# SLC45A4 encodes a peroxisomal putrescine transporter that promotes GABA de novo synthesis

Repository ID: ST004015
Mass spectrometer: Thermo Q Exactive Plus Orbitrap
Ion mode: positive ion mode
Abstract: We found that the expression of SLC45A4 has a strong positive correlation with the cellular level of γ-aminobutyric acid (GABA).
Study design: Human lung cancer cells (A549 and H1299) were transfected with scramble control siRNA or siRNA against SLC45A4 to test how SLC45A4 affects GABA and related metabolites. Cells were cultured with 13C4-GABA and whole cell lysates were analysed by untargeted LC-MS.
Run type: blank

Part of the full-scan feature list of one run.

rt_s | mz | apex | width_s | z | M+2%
186 | 297.006 | 1.1e5 | 177 | - | -
187 | 177.007 | 5.8e4 | 170 | - | -
191 | 197.960 | 1.1e5 | 13 | - | -
198 | 554.904 | 8.4e4 | 4 | - | -
204 | 554.904 | 6.1e4 | 4 | - | -
215 | 571.931 | 5.8e4 | 2 | - | -
215 | 537.878 | 5.4e4 | 5 | - | -
215 | 554.904 | 1.1e5 | 2 | - | -
221 | 281.029 | 1.2e5 | 175 | - | -
222 | 323.039 | 1.4e5 | 173 | - | -
228 | 183.061 | 8.3e4 | 183 | - | -
228 | 225.071 | 1.9e5 | 177 | - | -
229 | 554.904 | 1.2e5 | 4 | - | -
230 | 213.969 | 6.2e4 | 177 | - | -
230 | 240.002 | 5.9e4 | 169 | - | -
231 | 124.024 | 2.6e5 | 180 | - | -
231 | 184.045 | 2.5e5 | 175 | - | -
231 | 255.980 | 1.7e5 | 175 | 1 | -
231 | 282.013 | 1.1e5 | 171 | - | -
231 | 197.992 | 5.3e4 | 164 | - | -
232 | 202.056 | 6.4e4 | 173 | - | -
233 | 239.018 | 1.2e5 | 175 | - | -
246 | 142.035 | 1.6e5 | 179 | - | -
247 | 238.943 | 9.7e4 | 186 | - | -
271 | 200.033 | 8.2e4 | 175 | - | -
276 | 168.025 | 5.3e4 | 156 | - | -
302 | 139.050 | 7.4e4 | 22 | - | -
311 | 118.086 | 5.8e5 | 10 | 1 | -
313 | 89.079 | 6.9e4 | 133 | - | -
313 | 125.071 | 6.7e4 | 856 | - | -
313 | 166.086 | 5.3e4 | 708 | - | -
314 | 431.383 | 2.1e5 | 36 | 1 | -
314 | 107.967 | 1.5e5 | 21 | - | -
314 | 115.087 | 8.7e4 | 52 | - | -
314 | 273.253 | 7.4e4 | 28 | - | -
315 | 88.076 | 1.4e6 | 138 | - | -
315 | 162.907 | 1.3e5 | 18 | - | -
316 | 230.247 | 1.0e5 | 13 | - | -
317 | 244.190 | 1.3e5 | 211 | - | -
317 | 193.002 | 9.4e4 | 9 | - | -
319 | 130.159 | 4.2e5 | 7 | 1 | -
319 | 86.097 | 1.6e5 | 9 | - | -
319 | 128.953 | 7.6e4 | 22 | - | -
320 | 419.274 | 4.6e5 | 8 | 1 | 3
320 | 444.379 | 1.9e5 | 10 | 1 | -
320 | 401.206 | 1.2e5 | 12 | 1 | -
320 | 335.180 | 6.1e4 | 9 | - | -
320 | 286.248 | 5.2e4 | 11 | - | -
320 | 118.123 | 5.0e5 | 116 | - | -
320 | 88.112 | 1.6e5 | 46 | - | -
320 | 180.109 | 9.4e4 | 5 | - | -
320 | 117.114 | 8.4e4 | 5 | - | -
320 | 302.243 | 7.9e4 | 7 | - | -
325 | 247.166 | 2.4e5 | 154 | - | -
326 | 104.107 | 4.0e5 | 6 | - | -
329 | 173.078 | 1.5e5 | 30 | - | -
329 | 178.122 | 6.8e4 | 151 | - | -
331 | 101.071 | 1.6e5 | 10 | - | -
333 | 90.092 | 1.5e5 | 98 | - | -
333 | 134.117 | 1.3e5 | 106 | - | -
335 | 315.963 | 5.8e4 | 77 | - | -
336 | 157.974 | 2.2e5 | 101 | - | -
336 | 200.004 | 2.0e5 | 102 | - | -
336 | 159.015 | 6.3e4 | 107 | - | -
338 | 141.983 | 5.8e4 | 77 | - | -
341 | 116.986 | 6.1e4 | 79 | - | -
342 | 205.998 | 5.5e4 | 92 | - | -
344 | 282.013 | 2.3e5 | 98 | - | -
345 | 141.998 | 6.0e4 | 104 | - | -
346 | 126.022 | 8.0e4 | 102 | - | -
347 | 183.061 | 2.0e5 | 98 | - | -
347 | 265.176 | 6.7e4 | 94 | - | -
349 | 183.024 | 1.3e5 | 106 | - | -
349 | 186.043 | 1.6e5 | 97 | - | -
350 | 200.996 | 1.2e6 | 103 | 1 | -
350 | 206.077 | 3.8e5 | 103 | - | -
350 | 143.994 | 1.5e5 | 106 | - | -
350 | 208.075 | 5.6e4 | 103 | - | -
350 | 175.001 | 3.2e5 | 98 | - | -
351 | 199.999 | 6.8e5 | 103 | - | -
351 | 307.062 | 6.7e4 | 55 | 1 | -
351 | 165.051 | 7.4e6 | 103 | 1 | 14
351 | 140.002 | 7.1e6 | 107 | - | -
351 | 199.001 | 2.9e6 | 103 | - | -
351 | 225.071 | 7.1e5 | 98 | - | -
351 | 98.976 | 5.9e5 | 106 | - | -
351 | 124.024 | 5.4e5 | 102 | 1 | -
351 | 142.035 | 2.8e5 | 105 | - | -
351 | 281.029 | 2.6e5 | 104 | - | -
351 | 239.018 | 1.8e5 | 112 | - | -
351 | 298.994 | 7.3e4 | 100 | - | -
351 | 163.968 | 1.3e5 | 97 | - | -
351 | 185.045 | 1.1e5 | 97 | - | -
352 | 227.069 | 1.2e5 | 97 | - | -
352 | 159.970 | 8.8e4 | 87 | - | -
353 | 206.991 | 3.4e5 | 101 | - | -
353 | 323.039 | 2.5e5 | 97 | - | -
353 | 202.994 | 1.6e5 | 100 | - | -
353 | 168.052 | 7.6e4 | 103 | - | -
353 | 176.996 | 1.3e5 | 97 | - | -
